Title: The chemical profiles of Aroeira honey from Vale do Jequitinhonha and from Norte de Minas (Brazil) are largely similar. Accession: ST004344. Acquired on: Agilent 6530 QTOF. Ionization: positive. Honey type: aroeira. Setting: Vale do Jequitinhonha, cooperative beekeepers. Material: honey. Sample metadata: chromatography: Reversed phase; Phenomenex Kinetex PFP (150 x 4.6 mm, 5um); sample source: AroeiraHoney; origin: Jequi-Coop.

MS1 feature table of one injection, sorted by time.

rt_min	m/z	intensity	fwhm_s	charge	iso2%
5.73	175.086	8.6e2	5	-	-
5.74	130.065	1.8e3	6	-	-
5.74	255.268	9.2e2	19	-	-
5.75	231.076	2.2e3	5	-	-
5.75	111.045	1.1e3	12	-	-
5.75	273.183	9.1e2	5	-	-
5.76	135.046	1.0e3	10	-	-
5.78	279.159	1.4e3	39	-	-
5.78	478.389	1.3e3	5	-	-
5.79	152.980	1.7e3	19	-	-
5.79	365.111	1.1e3	6	-	-
5.80	166.959	1.5e3	13	-	-
5.80	149.062	1.4e3	4	-	-
5.80	130.029	9.7e2	9	-	-
5.82	116.931	2.2e3	7	-	-
5.82	127.073	1.4e3	6	-	-
5.82	106.973	1.1e3	15	-	-
5.82	310.130	1.0e3	5	-	-
5.82	309.122	9.0e2	23	-	-
5.83	299.113	2.4e3	5	-	-
5.84	244.942	2.2e3	59	-	-
5.84	365.105	1.4e3	10	-	-
5.84	445.798	1.1e3	7	-	-
5.84	120.083	1.0e3	10	-	-
5.84	122.055	1.0e3	9	-	-
5.85	257.249	9.7e2	3	-	-
5.85	144.103	8.8e2	7	-	-
5.86	329.170	1.6e3	6	-	-
5.86	141.002	1.5e3	9	-	-
5.86	241.105	9.7e2	3	-	-
5.86	290.114	1.1e3	3	-	-
5.86	338.124	1.1e3	8	-	-
5.86	114.949	1.1e3	11	-	-
5.87	120.081	9.7e2	12	-	-
5.88	122.968	1.7e3	14	-	-
5.88	109.944	1.6e3	2	-	-
5.88	414.267	1.6e3	5	-	-
5.89	120.908	1.1e3	14	-	-
5.89	114.067	9.9e2	11	-	-
5.89	105.034	9.8e2	20	-	-
5.91	339.155	2.7e3	4	-	-
5.91	140.957	1.5e3	28	-	-
5.91	322.130	1.5e3	5	-	-
5.91	126.967	9.2e2	24	-	-
5.91	177.100	9.3e2	7	-	-
5.92	543.181	3.0e3	5	1	-
5.92	154.976	1.3e3	10	-	-
5.93	130.064	1.7e3	6	-	-
5.93	177.103	1.5e3	6	-	-
5.93	263.093	1.5e3	3	-	-
5.93	123.117	9.3e2	5	-	-
5.93	162.129	8.7e2	9	-	-
5.94	141.957	1.6e3	9	-	-
5.94	174.990	1.2e3	7	-	-
5.94	104.107	9.4e2	12	-	-
5.94	107.049	9.1e2	10	-	-
5.95	128.951	2.6e3	47	-	-
5.95	132.044	1.8e3	4	-	-
5.95	255.123	1.5e3	3	-	-
5.95	234.154	1.3e3	10	-	-
5.95	351.117	1.2e3	4	-	-
5.96	132.080	1.2e3	5	-	-
5.96	383.145	3.4e3	5	-	-
5.96	224.128	1.2e3	4	-	-
5.98	393.298	3.0e3	25	-	-
5.98	122.096	2.6e3	5	-	-
5.98	273.184	1.8e3	13	-	-
5.98	167.034	1.7e3	4	-	-
5.98	419.315	1.4e3	9	-	-
5.98	579.292	1.4e3	5	-	-
5.98	109.943	1.4e3	2	-	-
5.98	341.267	1.3e3	9	-	-
5.98	245.080	1.2e3	18	-	-
5.98	271.263	1.1e3	20	-	-
5.98	429.243	9.5e2	5	-	-
5.98	371.315	9.4e2	9	-	-
5.98	325.270	9.0e2	2	-	-
5.99	365.109	1.5e3	9	-	-
5.99	379.283	9.9e2	10	-	-
5.99	126.949	8.9e2	21	-	-
5.99	153.138	8.9e2	3	-	-
6.00	329.174	3.1e3	4	1	-
6.00	279.160	2.0e3	17	-	-
6.00	107.086	1.0e3	6	-	-
6.00	213.183	1.0e3	4	-	-
6.01	179.069	1.8e3	19	-	-
6.01	122.054	1.3e3	27	-	-
6.01	109.103	1.1e3	7	-	-
6.01	271.205	1.0e3	5	-	-
6.01	161.095	9.2e2	10	-	-
6.01	261.044	9.1e2	8	-	-
6.01	241.030	8.7e2	4	-	-
6.01	275.235	8.7e2	8	-	-
6.02	255.269	1.0e3	5	-	-
6.02	353.174	1.0e3	4	-	-
6.02	273.221	9.9e2	13	-	-
6.02	120.047	9.8e2	4	-	-
6.02	124.039	9.2e2	24	-	-
6.03	166.959	1.7e3	19	-	-
6.03	102.947	1.2e3	5	-	-
